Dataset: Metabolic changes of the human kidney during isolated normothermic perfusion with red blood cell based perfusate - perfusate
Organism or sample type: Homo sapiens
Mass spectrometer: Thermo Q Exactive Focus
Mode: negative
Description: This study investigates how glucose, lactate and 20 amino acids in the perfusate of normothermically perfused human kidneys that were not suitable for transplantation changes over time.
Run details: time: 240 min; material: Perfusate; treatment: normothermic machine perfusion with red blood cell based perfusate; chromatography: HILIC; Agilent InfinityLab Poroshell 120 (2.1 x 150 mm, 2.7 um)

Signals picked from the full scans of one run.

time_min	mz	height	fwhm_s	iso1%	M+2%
14.58	175.017	2.2e5	3	-	-
14.58	119.069	5.1e4	3	-	-
14.59	407.839	3.0e4	10	-	-
14.60	175.020	1.3e5	1	-	-
14.60	76.979	3.5e4	6	-	-
14.60	119.071	3.2e4	2	-	-
14.61	174.895	2.1e5	4	-	-
14.61	111.000	6.3e4	65	-	-
14.61	125.900	3.8e4	8	-	-
14.62	76.970	5.7e4	9	-	-
14.64	96.977	6.8e4	6	-	-
14.64	174.907	4.8e4	4	-	-
14.64	119.069	5.5e4	5	-	-
14.65	175.018	2.1e5	5	-	-
14.65	175.012	3.0e4	5	-	-
14.67	174.893	1.8e5	2	-	-
14.67	88.988	1.6e5	6	5	-
14.67	118.999	4.6e4	5	-	-
14.68	174.899	6.1e4	8	-	-
14.68	583.974	5.5e4	84	-	-
14.69	136.991	5.5e4	14	-	-
14.71	96.977	6.8e4	1	-	-
14.71	125.900	3.7e4	6	-	-
14.74	96.977	7.4e4	3	-	-
14.76	76.970	5.6e4	4	-	-
14.77	175.005	4.6e4	9	-	-
14.78	76.970	5.1e4	1	-	-
14.80	174.892	8.8e4	3	-	-
14.80	125.900	3.7e4	6	-	-
14.81	78.958	2.1e5	10	-	-
14.81	76.970	5.5e4	5	-	-
14.81	174.909	3.0e4	6	-	-
14.81	96.977	7.4e4	6	-	-
14.81	90.028	7.3e4	230	-	-
14.84	125.900	3.4e4	2	-	-
14.84	115.040	1.1e5	99	-	-
14.86	118.999	4.2e4	5	-	-
14.86	88.012	3.5e4	19	-	-
14.86	174.907	3.0e4	6	-	-
14.88	174.895	2.0e5	7	-	-
14.90	174.892	1.5e5	2	-	-
14.91	115.007	2.3e5	2	-	-
14.91	76.970	6.1e4	3	-	-
14.91	98.967	4.5e4	31	-	-
14.91	175.006	3.3e4	4	-	-
14.92	119.069	5.2e4	4	-	-
14.95	78.958	1.9e5	9	-	-
14.95	96.977	7.5e4	7	-	-
14.97	174.907	4.2e4	6	-	-
14.97	175.017	1.9e5	5	-	-
14.98	115.007	2.3e5	7	-	-
14.98	175.005	3.2e4	3	-	-
14.99	174.893	1.7e5	4	-	-
15.00	88.988	1.7e5	217	-	-
15.00	78.958	1.1e5	3	-	-
15.01	88.040	1.1e5	148	-	-
15.03	96.960	3.5e4	76	-	-
15.04	76.970	5.4e4	5	-	-
15.04	125.900	3.1e4	15	-	-
15.05	174.892	1.2e5	2	-	-
15.05	136.991	6.1e4	28	-	-
15.07	175.019	1.8e5	8	-	-
15.07	119.070	5.1e4	8	-	-
15.09	187.097	3.3e4	169	-	-
15.11	175.016	1.4e5	3	-	-
15.11	76.970	6.5e4	6	-	-
15.14	78.958	2.0e5	9	-	-
15.17	175.016	1.2e5	3	-	-
15.17	175.005	3.6e4	6	-	-
15.18	125.900	3.4e4	5	-	-
15.19	156.895	3.1e4	39	-	-
15.19	78.958	1.9e5	4	-	-
15.20	374.865	3.4e4	4	-	-
15.22	78.958	1.8e5	5	-	-
15.22	119.070	4.4e4	6	-	-
15.23	76.970	5.7e4	3	-	-
15.26	78.958	1.8e5	7	-	-
15.26	76.979	2.9e4	6	-	-
15.27	175.005	3.1e4	10	-	-
15.28	174.893	1.7e5	9	-	-
15.29	118.999	4.7e4	13	-	-
15.30	76.970	5.7e4	5	-	-
15.30	125.900	3.9e4	16	-	-
15.30	393.877	2.9e4	18	-	-
15.31	115.007	2.2e5	20	-	-
15.33	196.903	3.5e4	5	-	-
15.34	78.958	2.0e5	9	-	-
15.34	358.906	5.1e4	257	-	-
15.35	274.915	2.9e4	5	-	-
15.39	76.970	6.1e4	2	-	-
15.41	174.907	3.7e4	20	-	-
15.41	78.958	2.0e5	15	-	-
15.43	174.893	1.6e5	2	-	-
15.45	119.070	4.7e4	9	-	-
15.47	159.077	3.0e4	9	-	-
15.48	119.000	5.3e4	5	-	-
15.50	113.024	2.8e4	58	-	-
15.51	78.959	1.2e5	9	-	-
15.54	175.005	3.3e4	13	-	-
15.55	175.019	1.8e5	5	-	-
15.59	76.970	5.3e4	3	-	-
15.59	125.900	3.9e4	9	-	-
15.60	174.893	1.7e5	6	-	-
15.60	175.016	1.3e5	10	-	-
15.60	116.071	5.7e4	266	-	-
15.61	78.958	1.7e5	2	-	-
15.62	76.970	5.6e4	2	-	-
15.62	159.077	3.2e4	10	-	-
15.65	76.970	5.8e4	3	-	-
15.65	196.903	4.6e4	10	-	-
15.66	78.958	1.7e5	7	-	-
15.66	125.900	2.9e4	4	-	-
15.69	174.899	5.2e4	23	-	-
15.71	115.007	2.1e5	17	-	-
15.71	76.970	6.2e4	4	-	-
15.71	118.999	4.5e4	3	-	-
15.72	78.958	1.7e5	5	-	-
15.74	294.831	1.1e5	14	30	-
15.75	174.899	5.4e4	7	-	-
15.76	217.854	8.8e4	14	-	-
15.76	122.025	3.5e4	45	-	-
15.77	119.070	4.9e4	4	-	-
15.77	214.859	3.7e4	12	-	-
15.77	78.959	1.5e5	4	-	-
15.77	115.040	1.3e5	74	-	-
15.77	76.970	6.2e4	8	-	-
15.78	174.907	3.6e4	10	-	-
15.78	125.900	3.5e4	4	-	-
15.78	174.893	1.6e5	9	-	-
15.78	175.023	4.8e4	4	-	-
15.80	175.016	1.4e5	12	-	-
15.80	125.900	3.5e4	3	-	-
15.81	78.958	1.8e5	6	-	-
15.84	119.001	5.1e4	19	-	-
15.85	78.958	1.6e5	4	-	-
15.86	272.888	1.4e5	221	-	-
15.87	125.900	3.0e4	3	-	-
15.88	76.970	5.4e4	4	-	-
15.90	159.077	2.9e4	6	-	-
15.92	174.894	1.6e5	1	-	-
15.92	175.005	4.3e4	8	-	-
15.92	132.086	2.9e4	18	-	-
15.95	140.121	6.2e4	23	-	-
15.96	78.958	1.7e5	4	-	-
15.98	173.104	2.5e5	23	-	-
15.98	125.900	3.7e4	10	-	-
16.01	78.958	1.6e5	6	-	-
16.01	96.977	9.9e4	69	-	-
16.01	140.986	7.7e4	131	-	-
16.02	156.895	3.0e4	30	-	-
16.02	183.130	1.6e5	22	-	-
16.04	175.017	1.7e5	5	-	-
16.04	185.140	8.2e4	21	-	-
16.07	175.006	3.3e4	9	-	-
16.07	174.907	3.0e4	13	-	-
16.08	125.900	3.0e4	6	-	-
16.11	78.959	1.1e5	2	-	-
16.13	78.958	1.6e5	13	-	-
16.15	140.986	8.2e4	17	-	-
16.15	125.900	3.4e4	1	-	-
16.19	111.009	6.6e4	194	-	-
16.19	196.903	5.7e4	35	-	-
16.19	119.069	5.3e4	7	-	-
16.21	78.958	1.5e5	5	-	-
16.21	101.024	1.3e5	256	-	-
16.23	136.991	6.5e4	98	-	-
16.24	76.970	6.9e4	17	-	-
16.25	78.958	1.5e5	6	-	-
16.27	125.900	3.5e4	8	-	-
16.28	119.070	5.2e4	2	-	-
16.30	78.958	1.6e5	8	-	-
16.31	118.999	4.7e4	5	-	-
16.32	125.900	3.7e4	3	-	-
16.32	174.893	1.6e5	4	-	-
16.32	174.899	5.3e4	43	-	-
16.32	174.908	3.3e4	4	-	-
16.33	96.977	9.2e4	28	-	-
16.34	228.009	3.5e4	2	-	-
16.34	121.039	1.9e5	501	-	-
16.35	105.019	1.4e5	309	-	-
16.35	125.900	3.0e4	2	-	-
16.35	91.031	2.8e4	8	-	-
16.37	115.007	2.1e5	32	-	-
16.37	174.895	1.6e5	13	-	-
16.37	76.970	6.3e4	11	-	-
16.37	119.000	5.6e4	9	-	-
16.39	140.986	7.7e4	1	-	-
16.44	78.958	1.6e5	15	-	-
16.44	119.070	5.2e4	7	-	-
16.44	115.007	2.0e5	38	-	-
16.44	174.893	1.3e5	4	-	-
16.46	103.040	1.6e5	377	-	-
16.52	119.001	5.1e4	4	-	-
16.52	228.009	3.5e4	4	-	-
16.52	125.900	3.1e4	11	-	-
16.54	76.970	6.2e4	2	-	-
16.57	175.018	1.5e5	8	-	-
16.57	119.069	5.5e4	4	-	-
16.59	78.958	1.4e5	1	-	-
16.59	174.893	1.3e5	3	-	-
16.61	118.999	5.2e4	4	-	-
16.61	78.958	1.6e5	4	-	-
16.62	125.900	3.2e4	4	-	-
16.63	76.970	6.5e4	5	-	-
16.64	174.895	1.5e5	6	-	-
16.64	119.000	5.3e4	3	-	-
16.66	78.958	1.4e5	9	-	-
16.67	175.020	1.1e5	1	-	-
16.67	76.970	6.0e4	4	-	-
16.67	119.070	4.1e4	1	-	-
16.68	85.029	5.7e4	212	-	-
16.68	183.004	3.2e4	195	-	-
16.68	125.900	3.1e4	4	-	-
16.70	174.892	7.9e4	1	-	-
16.70	131.071	6.5e4	388	-	-
16.70	119.069	5.5e4	7	-	-
16.73	159.077	3.1e4	13	-	-
16.74	175.018	1.5e5	4	-	-
16.74	175.007	3.3e4	3	-	-
16.74	174.907	3.0e4	22	-	-
16.76	174.893	1.3e5	2	-	-
16.77	78.958	1.4e5	6	-	-
16.80	174.895	1.5e5	2	-	-
16.80	175.020	1.1e5	2	-	-
16.81	119.000	5.4e4	2	-	-
16.82	175.017	1.3e5	2	-	-
16.83	118.999	4.8e4	2	-	-
16.84	193.023	3.8e4	150	-	-
16.84	175.005	2.8e4	4	-	-
16.87	175.018	1.5e5	4	-	-
16.87	119.070	5.4e4	4	-	-
16.89	78.958	1.6e5	5	-	-
16.89	159.077	3.1e4	9	-	-
16.90	175.020	9.2e4	2	-	-
16.90	119.071	3.4e4	1	-	-
16.92	174.893	1.4e5	4	-	-
16.92	118.999	4.9e4	4	-	-
16.94	125.900	3.0e4	12	-	-
16.97	175.019	1.3e5	3	-	-
16.99	256.871	6.6e4	268	-	-
16.99	465.040	2.9e4	8	-	-
17.00	76.970	6.9e4	7	-	-
17.00	174.895	1.4e5	4	-	-
17.00	119.000	5.1e4	4	-	-
17.03	175.018	1.4e5	5	-	-
17.05	159.077	3.3e4	16	-	-
17.05	125.900	3.2e4	17	-	-
17.05	78.958	1.4e5	11	-	-
17.06	174.893	1.4e5	2	-	-
17.06	115.007	1.7e5	3	-	-
17.07	119.069	5.4e4	5	-	-
17.09	175.020	1.2e5	2	-	-
17.10	78.958	1.5e5	6	-	-
17.11	174.895	1.4e5	4	-	-
17.11	118.999	5.0e4	4	-	-
17.13	175.018	1.4e5	11	-	-
17.13	76.970	6.8e4	21	-	-
17.16	120.035	1.6e5	438	-	-
17.17	176.064	2.9e4	66	-	-
17.18	78.958	1.5e5	3	-	-
17.19	115.007	1.9e5	9	6	-
17.21	174.893	1.4e5	7	-	-
17.23	174.906	3.0e4	9	-	-
17.23	78.958	1.5e5	7	-	-
17.23	175.021	6.4e4	3	-	-
17.23	151.040	3.9e4	247	-	-
17.24	119.000	5.3e4	8	-	-
17.26	228.009	3.0e4	18	-	-
17.28	174.896	1.5e5	9	-	-
17.28	119.001	5.6e4	3	-	-
17.28	90.028	6.1e4	9	-	-
17.32	119.069	5.4e4	12	-	-
17.32	125.900	3.1e4	4	-	-
17.33	78.958	1.4e5	9	-	-
17.34	159.077	3.0e4	12	-	-
17.35	143.071	6.7e4	398	-	-
17.36	78.958	1.4e5	5	-	-
17.37	136.991	6.5e4	40	-	-
17.39	78.958	1.3e5	2	-	-
17.39	175.021	5.1e4	3	-	-
17.43	174.907	3.1e4	7	-	-
17.43	175.018	1.4e5	12	-	-
17.44	76.970	6.5e4	14	-	-
17.45	125.900	3.4e4	3	-	-
17.46	119.000	5.2e4	3	-	-
17.47	174.894	1.4e5	7	-	-
17.49	175.020	1.2e5	4	-	-
17.49	119.070	4.6e4	4	-	-
17.50	78.958	1.3e5	9	-	-
17.51	119.000	5.3e4	3	-	-
17.52	118.999	5.2e4	4	-	-
17.52	175.006	3.5e4	13	-	-
17.52	145.050	3.1e4	34	-	-
17.55	228.009	3.0e4	11	-	-
17.56	78.958	1.4e5	7	-	-
17.56	175.018	1.4e5	4	-	-
17.56	228.004	1.1e5	324	-	-
17.56	119.069	5.4e4	4	-	-
17.57	117.056	3.9e4	188	-	-
17.58	175.020	8.8e4	4	-	-
17.59	174.895	1.4e5	3	-	-
17.59	125.900	2.8e4	5	-	-
17.60	78.958	1.2e5	5	-	-
17.60	119.001	5.3e4	4	-	-
17.60	228.009	3.3e4	7	-	-
17.61	130.060	3.2e4	5	-	-
17.62	115.007	1.9e5	6	-	-
17.62	118.999	4.5e4	4	-	-
17.64	119.069	5.5e4	5	-	-
17.66	159.077	3.8e4	9	-	-
17.67	174.896	1.3e5	3	-	-
17.67	136.991	7.1e4	174	-	-
17.68	236.971	3.9e4	156	-	-
17.68	76.970	6.2e4	5	-	-
17.69	125.900	3.5e4	9	-	-
17.70	175.019	1.3e5	6	-	-
17.72	78.958	1.5e5	3	-	-
17.72	175.017	1.3e5	4	-	-
17.74	157.005	1.1e5	470	-	-
17.74	174.893	1.4e5	5	-	-
17.75	79.956	2.9e4	23	-	-
17.75	119.001	4.6e4	3	-	-
17.76	229.001	7.9e4	285	-	-
17.79	174.895	1.3e5	3	-	-
17.79	140.986	9.9e4	85	-	-
17.79	118.999	5.2e4	11	-	-
17.79	119.071	4.6e4	4	-	-
17.82	78.958	1.4e5	10	-	-
17.84	175.020	9.0e4	2	-	-
17.86	78.958	1.4e5	8	-	-
17.87	175.020	1.2e5	4	-	-
17.88	119.000	5.1e4	3	-	-
17.88	174.895	1.3e5	4	-	-
17.89	174.892	8.0e4	2	-	-
17.94	175.018	1.3e5	7	-	-
17.94	119.069	5.4e4	4	-	-
17.96	76.970	7.2e4	12	-	-
17.96	119.071	4.7e4	4	-	-
17.96	174.896	1.3e5	4	-	-
17.97	122.025	3.6e4	144	-	-
17.97	174.907	2.9e4	24	-	-
17.97	78.958	1.4e5	5	-	-
17.99	90.028	6.6e4	115	-	-
18.00	175.018	1.3e5	2	-	-
18.00	119.069	5.7e4	4	-	-
18.00	130.060	2.9e4	2	-	-
18.03	452.843	3.2e4	23	-	-
18.04	78.958	1.4e5	8	-	-
18.06	119.071	4.3e4	4	-	-
18.06	159.077	3.2e4	7	-	-
18.06	119.000	5.4e4	4	-	-
18.06	130.060	3.2e4	4	-	-
18.07	125.900	3.2e4	7	-	-
18.11	175.018	1.3e5	3	-	-
18.11	174.892	7.9e4	3	-	-
18.11	119.069	5.5e4	4	-	-
18.13	76.970	5.9e4	3	-	-
18.15	76.970	6.5e4	3	-	-
18.16	125.900	3.3e4	3	-	-
18.17	175.020	1.2e5	5	-	-
18.18	115.040	1.3e5	193	-	-
18.18	156.894	3.0e4	12	-	-
18.21	119.000	5.5e4	8	-	-
18.21	76.970	6.5e4	3	-	-
18.22	78.958	1.2e5	18	-	-
18.23	78.959	1.2e5	11	-	-
18.25	174.895	1.2e5	11	-	-
18.29	76.970	7.4e4	7	-	-
18.30	434.833	3.8e4	114	-	-
18.38	174.892	7.9e4	4	-	-
18.42	125.900	3.4e4	4	-	-
18.43	384.903	3.2e4	33	-	-
18.43	348.103	1.2e5	445	-	-
18.46	76.970	7.6e4	7	-	-
18.48	221.066	3.9e4	3	-	-
18.51	159.077	2.8e4	14	-	-
18.51	151.061	4.9e4	168	-	-
18.51	130.060	3.0e4	12	-	-
18.52	101.024	1.3e5	169	-	-
18.52	76.970	7.4e4	8	-	-
18.52	111.000	5.7e4	392	-	-
18.52	256.939	2.8e4	36	-	-
18.54	276.879	8.7e4	272	-	-
18.54	78.959	7.1e4	3	-	-
18.54	125.900	3.0e4	7	-	-
18.55	334.848	2.4e5	75	16	-
18.56	360.958	7.9e4	277	-	-
18.56	324.937	6.2e4	67	-	-
18.56	412.826	4.9e4	36	-	-
18.56	420.924	3.2e4	34	-	-
18.57	156.012	6.1e4	465	-	-
18.58	372.970	3.2e4	34	-	-
18.60	228.009	3.4e4	11	-	-
18.62	162.982	7.8e4	606	-	-
18.63	78.959	6.2e4	34	-	-
18.65	168.980	1.5e5	374	-	-
18.65	167.983	2.1e5	366	13	-
18.65	148.973	4.4e4	151	-	-
18.67	140.986	1.0e5	52	-	-
18.67	180.900	1.1e5	278	12	-
